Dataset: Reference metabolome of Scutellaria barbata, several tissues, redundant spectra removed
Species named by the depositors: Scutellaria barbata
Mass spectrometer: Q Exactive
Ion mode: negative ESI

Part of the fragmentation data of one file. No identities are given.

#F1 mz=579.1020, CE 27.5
#Mass	Intensity %
99.926	9
116.929	100

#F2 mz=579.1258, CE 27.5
#Mass	Intensity %
61.988	100

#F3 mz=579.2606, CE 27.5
#Mass	Intensity %
110.001	4
163.004	15
165.991	3
171.045	4
184.053	4
239.035	14
267.030	38
268.038	100
269.044	10

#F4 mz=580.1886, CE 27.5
#Mass	Intensity %
61.988	100
108.022	8
135.045	3
152.012	13
153.015	4
417.103	4
418.108	9

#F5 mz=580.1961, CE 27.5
#Mass	Intensity %
59.014	80
61.988	36
85.029	36
104.106	30
113.024	40
117.034	50
119.050	46
165.053	33
249.281	35
377.200	56
404.203	35
580.196	100

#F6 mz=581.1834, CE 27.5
#Mass	Intensity %
78.959	100
80.965	6
96.960	19
96.970	6
99.926	11
100.934	14
115.921	20
116.929	27
150.980	5
152.996	26
164.905	6
171.007	10
172.955	6
178.885	8
179.892	29
180.900	29
181.908	5
196.895	38
205.908	6
206.915	4
235.918	9
236.926	25
252.921	5
278.938	5
310.963	5
490.144	8
563.173	5
581.183	64

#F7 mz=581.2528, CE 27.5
#Mass	Intensity %
61.988	100
96.960	33
203.920	17
224.752	17
242.072	17
254.257	20
447.545	20

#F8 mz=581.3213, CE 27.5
#Mass	Intensity %
61.988	100

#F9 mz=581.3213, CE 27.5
#Mass	Intensity %
61.988	100

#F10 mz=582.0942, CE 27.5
#Mass	Intensity %
61.988	8
65.003	6
107.014	7
136.004	25
145.066	3
151.004	10
163.999	25
172.054	3
203.261	4
211.076	5
213.056	11
225.057	3
240.067	4
242.081	4
255.066	100
268.062	66
270.078	3
524.135	89
525.141	4
529.327	3
546.115	9

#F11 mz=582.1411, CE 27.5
#Mass	Intensity %
69.060	10
131.051	12
134.025	8
137.024	8
161.061	28
171.045	9
179.035	12
201.056	12
225.056	18
229.051	100
241.052	13
242.083	42
267.067	56
268.062	14
270.077	84
280.063	14
290.083	13
296.057	9
296.093	20
306.078	27
308.093	21
348.086	16
352.081	15
372.124	10
426.137	20
520.138	12
538.156	13
582.141	75

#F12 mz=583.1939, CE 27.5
#Mass	Intensity %
59.014	53
61.988	65
75.069	37
78.959	56
94.925	100
108.022	68
119.050	79
200.047	71
336.123	76
477.382	47
491.796	52
579.828	42

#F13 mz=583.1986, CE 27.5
#Mass	Intensity %
78.959	100
96.970	4
99.926	12
100.934	18
115.921	26
116.929	28
150.981	4
152.996	33
164.905	7
171.007	5
172.955	9
178.884	7
179.893	28
180.900	25
181.908	6
196.895	42
205.908	9
206.916	6
235.918	7
236.926	22
252.922	5
255.233	7
270.932	4
475.155	9
492.160	8
535.177	5
547.175	5
583.199	99

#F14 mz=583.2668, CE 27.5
#Mass	Intensity %
61.988	100
63.913	29
96.960	39
160.188	29
214.771	32
219.026	28
312.691	38
427.444	33
491.593	31

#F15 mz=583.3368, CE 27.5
#Mass	Intensity %
61.988	100

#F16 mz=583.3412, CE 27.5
#Mass	Intensity %
53.892	24
61.988	61
70.917	28
78.959	86
82.961	37
117.056	100
153.819	27
309.715	34
325.183	43
482.349	32

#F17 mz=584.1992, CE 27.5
#Mass	Intensity %
59.014	9
61.988	100
193.050	3

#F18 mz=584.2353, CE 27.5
#Mass	Intensity %
61.988	100

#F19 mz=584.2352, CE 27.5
#Mass	Intensity %
61.988	100

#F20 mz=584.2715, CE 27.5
#Mass	Intensity %
61.988	100

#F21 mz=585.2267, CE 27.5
#Mass	Intensity %
59.009	82
66.053	84
174.983	100
462.560	95

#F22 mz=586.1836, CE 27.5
#Mass	Intensity %
59.014	9
116.973	9
122.025	100
136.041	4
179.984	8
289.145	5
468.203	37
490.187	4
526.161	9
528.226	9
586.184	6

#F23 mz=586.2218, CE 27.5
#Mass	Intensity %
59.014	60
61.988	100
71.014	55
80.917	49
96.960	36
96.996	35
102.973	30
119.051	34
135.045	37
155.919	35
172.177	34
197.178	34
249.214	31
480.707	40

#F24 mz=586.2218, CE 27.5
#Mass	Intensity %
61.988	36
115.040	51
121.030	76
122.025	100
135.046	64
181.870	37
265.148	88
277.216	58
298.157	43
328.356	39
357.062	44
548.344	40

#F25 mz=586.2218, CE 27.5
#Mass	Intensity %
69.086	100
76.899	15
96.960	52
122.053	14
183.012	19
225.989	15
265.148	36
266.151	24
298.155	17
480.779	16
540.891	17

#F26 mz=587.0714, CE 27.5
#Mass	Intensity %
79.957	4
96.960	100

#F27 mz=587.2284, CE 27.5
#Mass	Intensity %
51.038	4
59.014	21
61.988	5
65.003	5
117.035	12
119.050	15
122.025	44
123.028	8
135.009	6
135.045	14
163.004	20
164.983	5
183.046	6
187.042	4
211.040	5
227.036	5
255.030	14
283.025	72
284.033	100
284.064	7
285.041	15
311.388	4
316.169	4
329.176	5
477.155	11
495.166	11
569.204	31
587.222	41

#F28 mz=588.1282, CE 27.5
#Mass	Intensity %
202.015	3
270.005	6
283.012	4
330.078	4
334.072	6
374.067	12
387.077	4
402.063	11
415.069	3
506.125	100
507.127	8
528.107	6

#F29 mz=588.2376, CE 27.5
#Mass	Intensity %
61.988	100
69.910	42
119.051	21
122.025	27
200.181	20
284.058	33

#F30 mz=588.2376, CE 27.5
#Mass	Intensity %
61.988	36
71.918	36
80.917	51
82.954	100
121.029	40
122.025	45
198.861	31
375.932	33

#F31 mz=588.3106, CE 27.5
#Mass	Intensity %
51.984	29
52.079	31
96.960	100
122.025	82
255.234	71
445.972	36

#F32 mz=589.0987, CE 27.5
#Mass	Intensity %
54.044	8
57.016	8
65.003	44
95.897	8
96.960	100
125.845	7
136.988	32
141.020	23
141.033	8
149.938	9
178.125	8
241.050	35
303.051	17
451.076	9

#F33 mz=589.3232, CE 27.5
#Mass	Intensity %
75.009	100

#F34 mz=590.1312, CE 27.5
#Mass	Intensity %
51.066	19
59.014	20
65.999	25
154.911	20
161.060	24
163.999	21
202.013	25
211.878	20
242.082	32
260.825	24
268.062	39
270.076	100
280.063	53
288.934	20
296.058	44
309.114	30
310.117	27
315.977	23
346.072	26
350.068	29
355.672	23
402.009	22
486.045	34

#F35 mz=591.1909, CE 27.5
#Mass	Intensity %
55.086	37
59.014	84
61.988	93
64.032	37
119.050	60
126.926	41
145.030	36
284.033	100
285.037	63
338.733	38
349.150	42

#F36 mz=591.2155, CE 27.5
#Mass	Intensity %
61.988	23
78.959	100
152.996	38
194.937	35
268.976	62
307.291	22
311.888	20
323.236	27
333.169	21
347.816	25
449.794	23
457.169	27
543.148	23
573.447	22

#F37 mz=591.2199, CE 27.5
#Mass	Intensity %
61.988	100
122.025	5

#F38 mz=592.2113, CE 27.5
#Mass	Intensity %
65.999	55
69.058	79
146.963	11
171.045	13
175.999	33
214.195	14
222.848	14
255.067	23
268.063	13
269.045	18
270.076	18
280.062	100
281.065	33
540.099	11
548.134	78
549.142	79

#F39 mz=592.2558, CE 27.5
#Mass	Intensity %
61.988	75
78.959	100
115.040	96
496.480	94

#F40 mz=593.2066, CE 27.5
#Mass	Intensity %
69.088	100
69.092	46
80.890	17
271.143	17
403.279	17
442.779	20
495.867	20

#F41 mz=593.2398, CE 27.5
#Mass	Intensity %
65.003	5
78.959	5
110.001	4
117.035	7
136.988	7
152.996	8
163.004	13
227.035	5
255.030	10
277.217	5
283.025	51
284.033	100
285.040	14

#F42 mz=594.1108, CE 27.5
#Mass	Intensity %
61.988	100
73.029	3
163.004	5
267.030	4
268.038	43
269.043	5
281.046	4
283.061	48
325.071	9

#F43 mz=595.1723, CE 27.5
#Mass	Intensity %
65.003	7
111.009	9
123.033	6
134.025	8
135.033	9
136.004	8
164.983	8
165.007	6
171.045	6
242.083	49
243.087	7
252.068	6
268.061	21
269.045	19
270.077	100
271.082	15
280.062	10
296.058	6
324.090	6
349.099	5
353.115	11
392.102	11
393.110	18
398.141	8
405.110	51
551.181	6
577.138	12
595.174	91

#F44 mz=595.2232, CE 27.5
#Mass	Intensity %
61.988	100
69.059	89
70.004	11
119.050	29
266.108	15
284.035	16
551.516	17

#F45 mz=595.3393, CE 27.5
#Mass	Intensity %
61.988	15
78.959	54
96.970	11
109.031	7
119.947	19
152.996	100
205.135	7
272.737	8
279.233	29
285.983	9
302.900	7
316.108	7
361.012	8
367.651	7
433.235	11
513.134	7

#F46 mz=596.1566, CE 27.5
#Mass	Intensity %
61.988	5
65.003	13
92.998	3
96.993	5
110.001	7
136.988	10
164.983	29
165.991	5
227.072	8
241.051	3
265.087	5
269.046	100
270.051	9
326.104	11

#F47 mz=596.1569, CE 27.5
#Mass	Intensity %
65.003	75
108.993	3
136.988	81
164.984	5
199.040	6
213.056	4
220.026	3
227.071	3
241.051	100
243.066	7
269.046	32
270.050	4
271.061	35
324.088	6
326.104	3
354.099	20

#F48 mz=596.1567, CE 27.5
#Mass	Intensity %
65.003	13
96.993	3
110.001	7
136.988	10
164.983	28
165.991	4
227.071	8
241.051	4
265.087	5
269.046	100
270.051	7
308.093	4
326.103	8

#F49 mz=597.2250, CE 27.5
#Mass	Intensity %
59.014	28
119.050	44
121.030	56
122.025	100
164.983	37
165.147	29
285.041	58
286.048	32
297.154	49
501.242	28
554.224	34
554.922	28

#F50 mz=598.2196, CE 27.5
#Mass	Intensity %
61.988	10
69.972	27
83.014	11
119.050	17
122.025	100
183.035	10
284.034	21
310.909	12
458.146	11

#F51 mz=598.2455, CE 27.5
#Mass	Intensity %
217.807	86
321.824	77
327.191	90
330.792	100
353.330	80
384.473	84
570.657	92
